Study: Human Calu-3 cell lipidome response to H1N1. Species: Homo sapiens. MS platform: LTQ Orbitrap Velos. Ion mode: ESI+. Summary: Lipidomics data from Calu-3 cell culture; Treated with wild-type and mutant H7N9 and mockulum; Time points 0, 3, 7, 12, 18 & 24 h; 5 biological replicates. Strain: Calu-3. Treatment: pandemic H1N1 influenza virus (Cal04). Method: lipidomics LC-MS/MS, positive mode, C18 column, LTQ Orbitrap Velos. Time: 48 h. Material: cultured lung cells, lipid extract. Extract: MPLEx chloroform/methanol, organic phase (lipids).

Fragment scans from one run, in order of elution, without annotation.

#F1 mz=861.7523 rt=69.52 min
intense [> 40 %]: 184.070
moderate [10–40 %]: 95.084 103.060 104.076 144.074 185.073 207.961 223.250 234.165 243.184 248.265 328.732 333.889 458.453 492.811 603.755 606.516 744.991

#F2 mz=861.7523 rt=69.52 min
intense [> 40 %]: 569.377 581.545 583.488 595.528 609.595 845.080
moderate [10–40 %]: 525.602 531.558 573.461 585.469 600.465 606.815 607.596 623.614 635.543 830.521 835.133 845.824

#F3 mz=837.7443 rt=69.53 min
intense [> 40 %]: 778.592
moderate [10–40 %]: 581.439 583.528 609.663 819.917
faint [≤ 10 %]: 261.196 521.399 525.453 543.523 557.355 559.494 569.536 570.663 571.621 582.549 654.625 779.729 820.760

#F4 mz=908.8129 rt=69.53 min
intense [> 40 %]: 184.070 283.259 311.290
moderate [10–40 %]: 185.074 255.228
faint [≤ 10 %]: 95.084 109.100 121.099 124.998 186.075 563.495

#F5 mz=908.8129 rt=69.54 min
intense [> 40 %]: 283.349 311.311 563.603 849.728 890.938 899.597
moderate [10–40 %]: 319.269 604.620 605.869 626.610 627.621 726.453 761.875 796.730 805.184 822.548 848.379 853.005

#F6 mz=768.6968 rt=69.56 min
intense [> 40 %]: 495.570 523.492 551.566
moderate [10–40 %]: 579.750 709.575
faint [≤ 10 %]: 552.251

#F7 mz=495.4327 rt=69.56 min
intense [> 40 %]: 95.084 109.100 495.433
moderate [10–40 %]: 97.100 123.115 183.171 211.202
faint [≤ 10 %]: 111.115 137.130 151.146 165.161 193.192 221.223 239.233 383.136 439.196

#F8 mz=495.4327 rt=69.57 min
intense [> 40 %]: 183.098 211.190 239.158 439.206
moderate [10–40 %]: 109.124 123.068 137.104
faint [≤ 10 %]: 111.110 165.131 193.229 221.282 241.178 267.253 440.242

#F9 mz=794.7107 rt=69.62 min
intense [> 40 %]: 495.483 521.510 523.529 549.536 577.572
moderate [10–40 %]: 777.842
faint [≤ 10 %]: 493.561 550.437 551.551 605.599

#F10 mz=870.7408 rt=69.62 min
intense [> 40 %]: 549.520 853.758
moderate [10–40 %]: 597.522 625.580
faint [≤ 10 %]: 287.187 523.580 551.507 571.522 575.551 599.517 601.530 603.681 835.838

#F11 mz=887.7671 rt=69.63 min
intense [> 40 %]: 184.070
faint [≤ 10 %]: 185.073 186.074

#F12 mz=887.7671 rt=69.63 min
intense [> 40 %]: 632.537 776.792
moderate [10–40 %]: 379.057 380.423 534.511 561.604 576.076 587.708 589.537 609.235 615.708 631.737 635.334 707.123 730.340 869.977 870.674 879.357

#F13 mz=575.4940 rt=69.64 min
intense [> 40 %]: 95.084 109.100 121.100 135.115
moderate [10–40 %]: 93.069 97.100 107.084 111.115 123.115 137.131 149.130
faint [≤ 10 %]: 91.053 111.079 139.110 151.146 163.146 237.218 575.495

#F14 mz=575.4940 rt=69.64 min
intense [> 40 %]: 237.193 263.262 265.226 319.305 339.303 501.493
moderate [10–40 %]: 135.099 149.095 163.118 219.193 239.235 245.223 247.224 293.234 311.261 313.302 321.288 519.603

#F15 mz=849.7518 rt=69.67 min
intense [> 40 %]: 549.521 550.552 576.579 577.578 578.558 832.814
moderate [10–40 %]: 548.519 551.549 552.561 575.556 602.547 603.554 604.586
faint [≤ 10 %]: 547.518 579.557 605.647 814.795 831.866

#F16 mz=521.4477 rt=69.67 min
intense [> 40 %]: 95.084 109.100 121.099 521.448
moderate [10–40 %]: 93.069 97.100 107.084 111.115 123.115 135.115 137.130 149.130 183.171 211.202 237.218 265.248
faint [≤ 10 %]: 139.110 219.207

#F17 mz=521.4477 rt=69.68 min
intense [> 40 %]: 183.110 211.257 237.195 265.211 285.297
moderate [10–40 %]: 135.167 137.125 149.191 209.222 219.191 257.296 293.289 313.324 447.380
faint [≤ 10 %]: 123.148 139.109 163.199 465.408

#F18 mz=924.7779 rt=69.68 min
intense [> 40 %]: 95.084 121.099 184.070
moderate [10–40 %]: 91.053 93.069 105.068 107.084 109.100 119.084 123.115 131.084 133.099 135.115 576.499 577.502 602.513 603.515 625.504

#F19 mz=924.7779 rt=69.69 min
intense [> 40 %]: 907.837
moderate [10–40 %]: 577.554 602.560 603.598 625.578
faint [≤ 10 %]: 575.592 576.564 601.635 605.619 624.574 626.572 627.685 650.658 651.650 652.607 653.630 889.845 907.027

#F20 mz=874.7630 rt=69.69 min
intense [> 40 %]: 95.084 184.070 574.482 575.487 576.498 577.501 602.513 603.517
moderate [10–40 %]: 97.100 109.100 121.099 123.115 135.115 149.130 185.074 237.218 573.479 601.510

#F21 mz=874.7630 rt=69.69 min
intense [> 40 %]: 574.585 575.570 603.574 857.796
moderate [10–40 %]: 573.534 576.557 577.550 601.599 602.573 839.795
faint [≤ 10 %]: 537.607 550.527 604.556 605.551 856.967

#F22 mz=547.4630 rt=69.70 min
intense [> 40 %]: 547.464
moderate [10–40 %]: 95.084 109.100
faint [≤ 10 %]: 93.069 97.100 107.084 111.115 121.099 123.115 135.115 137.130 149.130 163.146 211.202 219.207 237.218 263.233 305.134

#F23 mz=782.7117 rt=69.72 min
intense [> 40 %]: 184.070 509.448 523.464 537.479
moderate [10–40 %]: 95.084 109.099 123.115 146.979 211.201 495.433 551.494 577.507
faint [≤ 10 %]: 97.100 111.115 239.232 565.504 599.491 776.967

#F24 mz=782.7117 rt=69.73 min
intense [> 40 %]: 509.461 523.501 537.503
moderate [10–40 %]: 495.593 551.612 565.618 723.620
faint [≤ 10 %]: 481.520 510.478 599.552 764.750

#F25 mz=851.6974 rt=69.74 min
intense [> 40 %]: 569.545 571.541 597.549 623.600
moderate [10–40 %]: 595.542
faint [≤ 10 %]: 547.572 549.584 552.612 570.573 572.565 575.652 578.655 598.523 601.592 624.691 625.624 792.693 834.891

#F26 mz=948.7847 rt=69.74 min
intense [> 40 %]: 931.810
moderate [10–40 %]: 601.543 649.564 651.554
faint [≤ 10 %]: 313.261 599.665 603.582 627.647 913.895 930.611

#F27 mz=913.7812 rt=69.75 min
intense [> 40 %]: 184.070 913.777
faint [≤ 10 %]: 95.084 97.099 109.100 123.115 124.997 185.074 202.944 322.683 481.733 514.479 563.488 566.513 633.535 657.539 660.611 766.317

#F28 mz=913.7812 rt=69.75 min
intense [> 40 %]: 631.601 634.587 657.503 894.881 895.977
moderate [10–40 %]: 612.729 645.620 671.614 764.650 850.893 854.063 854.845 871.946 877.285 877.896 884.443 892.818 896.695

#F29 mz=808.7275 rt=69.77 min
intense [> 40 %]: 585.398 808.738
moderate [10–40 %]: 279.139 288.264 317.145 508.410 523.349 641.542 656.940 753.523 774.535 790.873
faint [≤ 10 %]: 191.861 206.218 521.347 772.828 777.009 790.029

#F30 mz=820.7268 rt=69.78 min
intense [> 40 %]: 521.448 523.464 547.463 549.479 575.494
moderate [10–40 %]: 95.084 97.100 109.100 121.099 123.115 135.115 137.130 211.202 239.232 313.268 577.512
faint [≤ 10 %]: 263.233 265.248

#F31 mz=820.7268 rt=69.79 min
intense [> 40 %]: 521.497 523.514 547.511 549.532 575.546
moderate [10–40 %]: 551.553 577.563 803.760
faint [≤ 10 %]: 495.512 519.627 524.131 603.706 785.782

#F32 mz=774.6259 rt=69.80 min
intense [> 40 %]: 353.023 562.442 752.758 760.509 762.025 765.309
moderate [10–40 %]: 527.789 568.772 633.639 695.055 764.264

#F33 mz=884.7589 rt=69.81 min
intense [> 40 %]: 184.070
moderate [10–40 %]: 95.084 121.099
faint [≤ 10 %]: 91.053 93.069 97.100 105.068 107.084 109.100 119.084 123.115 124.998 133.099 135.115 149.130 185.074 186.075 884.761

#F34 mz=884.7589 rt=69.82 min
intense [> 40 %]: 601.604 602.750 866.857
moderate [10–40 %]: 340.247 573.403 575.529 587.510 600.625 603.618 604.558 613.493 628.643 629.799 630.757 867.835
faint [≤ 10 %]: 599.636 813.891 848.999

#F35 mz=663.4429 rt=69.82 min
intense [> 40 %]: 495.258 551.319
moderate [10–40 %]: 439.196 607.381

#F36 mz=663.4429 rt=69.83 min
intense [> 40 %]: 607.428
moderate [10–40 %]: 551.339

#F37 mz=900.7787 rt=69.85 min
intense [> 40 %]: 883.834
moderate [10–40 %]: 600.570 601.581 602.588 603.600
faint [≤ 10 %]: 576.651 599.591 865.865 882.888

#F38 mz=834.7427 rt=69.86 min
intense [> 40 %]: 535.464 563.494
moderate [10–40 %]: 95.084 97.100 109.100 121.099 123.115 135.115 184.070 265.249 537.479 549.479 561.478 575.495 589.509 603.525
faint [≤ 10 %]: 111.115 547.462

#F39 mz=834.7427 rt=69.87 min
intense [> 40 %]: 535.527 563.554
moderate [10–40 %]: 537.501 547.515 549.557 561.604 575.605 589.600 603.459 817.767
faint [≤ 10 %]: 509.416 521.365 550.433 564.815 577.637 604.132

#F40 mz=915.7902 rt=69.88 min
intense [> 40 %]: 184.070
moderate [10–40 %]: 185.073 915.796
faint [≤ 10 %]: 95.084 106.100 109.100 124.998 157.832 320.744 326.149 459.663 573.127 784.105 841.893 877.706

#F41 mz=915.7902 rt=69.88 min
intense [> 40 %]: 633.592 647.566 898.061 898.890
moderate [10–40 %]: 577.665 585.627 597.557 611.557 635.647 659.600 660.688 661.655 673.790 771.774 855.759 857.396 864.668 897.345

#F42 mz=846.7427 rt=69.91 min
intense [> 40 %]: 95.084 547.463 549.479 573.479 575.494 601.510
moderate [10–40 %]: 97.100 109.100 121.099 123.115 135.115 239.233 263.233 265.248 313.269 523.464 551.494 577.511

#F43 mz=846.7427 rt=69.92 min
intense [> 40 %]: 547.532 549.545 573.541 575.513 829.753
moderate [10–40 %]: 523.547 551.527 577.582 601.567 603.712 811.862
faint [≤ 10 %]: 313.261 521.598 545.538

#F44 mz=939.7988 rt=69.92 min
intense [> 40 %]: 631.538 633.634 655.744 657.484 683.785 879.819 921.540
moderate [10–40 %]: 291.242 571.674 591.879 611.683 612.634 615.003 629.766 658.952 659.627 685.520 880.771

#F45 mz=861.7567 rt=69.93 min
intense [> 40 %]: 95.084 184.070 561.479 562.482 576.497 590.513
moderate [10–40 %]: 97.100 109.100 121.100 123.115 135.115 149.130 265.249 563.496 564.497 575.492 589.509 602.512

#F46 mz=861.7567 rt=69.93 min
intense [> 40 %]: 523.555 537.522 549.636 844.921
moderate [10–40 %]: 339.216 479.317 505.500 533.513 561.558 562.495 563.553 564.498 565.499 575.553 577.632 579.095 587.623 605.626

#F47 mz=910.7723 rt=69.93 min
intense [> 40 %]: 95.084 109.100 119.084 121.099 135.115 184.070 203.176 339.284 563.494 589.510 611.494 625.509
moderate [10–40 %]: 93.069 105.068 131.084 133.099 325.269 637.509

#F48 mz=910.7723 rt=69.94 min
intense [> 40 %]: 625.765 854.820 893.029 893.803
moderate [10–40 %]: 574.398 589.755 601.808 603.073 630.054 656.646 739.799 789.869 799.595 808.172 852.555 853.980 892.071 895.352

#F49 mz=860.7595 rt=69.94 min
intense [> 40 %]: 95.084 109.100 121.099 135.115 184.070
moderate [10–40 %]: 93.069 97.100 107.084 111.115 123.115 137.130 149.130 185.074 265.248 561.477 563.494 575.495 589.510

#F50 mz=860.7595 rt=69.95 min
intense [> 40 %]: 561.453 589.637 843.748 860.758
moderate [10–40 %]: 563.537 575.455 601.617 842.746
faint [≤ 10 %]: 184.014 537.532 538.347 547.536 549.523 573.640 604.734 629.700 825.910 844.464

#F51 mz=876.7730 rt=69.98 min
intense [> 40 %]: 184.070 577.506
moderate [10–40 %]: 95.084 97.100 109.099 110.103 121.099 135.115 146.979 575.491 576.494 578.508 579.511 601.500 602.506 603.518 604.521 817.593

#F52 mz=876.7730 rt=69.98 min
intense [> 40 %]: 577.574 595.517 597.566 599.536 621.533 623.564 817.810 859.824
moderate [10–40 %]: 571.594 575.551 576.550 578.571 579.540 601.670 602.651 603.608 605.581 841.800

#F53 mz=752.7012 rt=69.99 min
intense [> 40 %]: 392.326 611.763 709.747 733.902 734.801
moderate [10–40 %]: 361.407 364.286 389.463 481.502 564.563 567.389 648.348 690.700 693.877 694.571 710.668 722.737 735.599

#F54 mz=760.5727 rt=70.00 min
intense [> 40 %]: 184.029 339.021 352.299 700.707 724.529 741.862 742.701
moderate [10–40 %]: 293.366 329.209 480.777 509.253 543.068 560.526 634.737 637.558 677.817 730.722 743.346

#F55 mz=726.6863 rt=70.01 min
intense [> 40 %]: 726.690
moderate [10–40 %]: 667.579 708.525 709.531
faint [≤ 10 %]: 362.307 364.358 365.372 390.305 427.412 453.543 628.368 633.698 654.426 656.648 666.874 680.201 683.673 717.564

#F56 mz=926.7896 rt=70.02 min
intense [> 40 %]: 95.084 109.100 121.099 184.070 627.516 629.531
moderate [10–40 %]: 93.069 96.088 97.100 107.084 123.115 133.099 135.115 601.508 602.512 603.516 626.512 628.528

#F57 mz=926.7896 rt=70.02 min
intense [> 40 %]: 909.807
moderate [10–40 %]: 579.591 599.530 603.639 626.557 627.584 629.597 645.539 671.546 908.784
faint [≤ 10 %]: 577.683 578.613 580.577 601.519 602.535 625.645 628.604 891.847

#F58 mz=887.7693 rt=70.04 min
intense [> 40 %]: 184.070
moderate [10–40 %]: 95.084 109.100 121.099 185.074 587.495 588.498 589.509 590.513 601.511 602.512
faint [≤ 10 %]: 97.100 123.115 135.115 137.130 263.233 265.247 616.528

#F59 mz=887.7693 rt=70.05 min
intense [> 40 %]: 887.764
moderate [10–40 %]: 263.217 313.305 532.469 549.781 563.671 575.572 589.645 605.526 631.692 641.763 869.963
faint [≤ 10 %]: 311.260 531.550 536.364 551.637 599.533 711.900

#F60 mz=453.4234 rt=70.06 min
intense [> 40 %]: 95.084 155.140 453.423
moderate [10–40 %]: 97.100 99.115 109.100 111.115 123.115 137.130 173.151 213.182 327.073
faint [≤ 10 %]: 185.056 207.955 211.199 239.232 257.240 368.878

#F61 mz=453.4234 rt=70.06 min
intense [> 40 %]: 155.127 197.225 225.283 281.202
moderate [10–40 %]: 109.105 123.073 127.120 137.077 141.101 169.163 213.113 263.270
faint [≤ 10 %]: 173.089 179.157 207.118 239.274 253.237 435.506

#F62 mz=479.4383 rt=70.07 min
intense [> 40 %]: 97.100
moderate [10–40 %]: 95.084 109.100 111.115
faint [≤ 10 %]: 93.069 107.084 121.099 123.115 125.131 135.115 137.130 149.130 155.141 213.181

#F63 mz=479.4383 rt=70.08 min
intense [> 40 %]: 289.253 307.266
moderate [10–40 %]: 109.139 111.065 121.085 123.085 135.064 149.118 163.103 177.143 197.116 205.147
faint [≤ 10 %]: 137.031 151.149 165.156 179.215 191.097 219.168

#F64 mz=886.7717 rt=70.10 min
intense [> 40 %]: 184.070 587.494 589.509 601.509
moderate [10–40 %]: 95.084 97.100 109.100 121.099 123.115 135.115 137.130 149.130 251.233 263.233 265.248 615.524
faint [≤ 10 %]: 93.069 339.284

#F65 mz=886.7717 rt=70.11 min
intense [> 40 %]: 563.527 601.568 630.608 869.047 869.986
moderate [10–40 %]: 369.438 392.193 539.812 559.680 576.566 603.644 629.898 644.700 718.776 810.287 826.002 828.212 831.966

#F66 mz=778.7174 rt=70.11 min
intense [> 40 %]: 184.070
moderate [10–40 %]: 185.074 186.074

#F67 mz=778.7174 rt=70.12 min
intense [> 40 %]: 512.531 654.731 760.940 761.669
moderate [10–40 %]: 184.054 185.002 386.204 663.611 697.535 707.914 719.644 745.544
faint [≤ 10 %]: 301.171 422.427

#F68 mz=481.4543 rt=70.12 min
intense [> 40 %]: 95.084 97.100 109.100 183.171 481.456
moderate [10–40 %]: 98.103 111.115 123.115 155.140 241.212 255.227
faint [≤ 10 %]: 96.088 99.116 112.118 137.130 165.161 201.181 239.233

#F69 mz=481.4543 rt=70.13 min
intense [> 40 %]: 169.197 241.236 281.318
moderate [10–40 %]: 113.129 127.142 141.115 155.172 183.173 197.207 207.171 263.257 291.260 297.243 308.260 425.421 472.376
faint [≤ 10 %]: 125.124 443.450

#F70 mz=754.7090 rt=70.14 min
intense [> 40 %]: 754.713
moderate [10–40 %]: 613.702 695.505 736.054 736.769 737.564
faint [≤ 10 %]: 364.359 392.388 509.354 549.282 629.676 642.591 671.526 691.647 697.203 711.553 719.523 722.392

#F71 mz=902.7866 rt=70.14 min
intense [> 40 %]: 184.070
moderate [10–40 %]: 95.084 96.087 97.100 109.100 121.099 135.115
faint [≤ 10 %]: 93.069 107.084 111.115 119.084 122.103 123.115 136.118 146.980 149.131 603.521 646.478

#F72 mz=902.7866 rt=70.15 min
intense [> 40 %]: 603.575 621.520 623.644 647.564 885.850
moderate [10–40 %]: 563.652 564.614 571.500 597.532 599.512 601.544 602.564 604.578 625.654 645.584 646.561 649.654 843.662

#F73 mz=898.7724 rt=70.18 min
intense [> 40 %]: 881.823
moderate [10–40 %]: 549.539 575.586 577.584 599.562 601.545 603.575 625.547
faint [≤ 10 %]: 627.569 653.581 863.895 882.480

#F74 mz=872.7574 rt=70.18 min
intense [> 40 %]: 855.799
moderate [10–40 %]: 523.611 549.532 551.464 573.507 575.538 577.605 599.474 601.580 603.581 627.568 837.763
faint [≤ 10 %]: 313.281 571.470
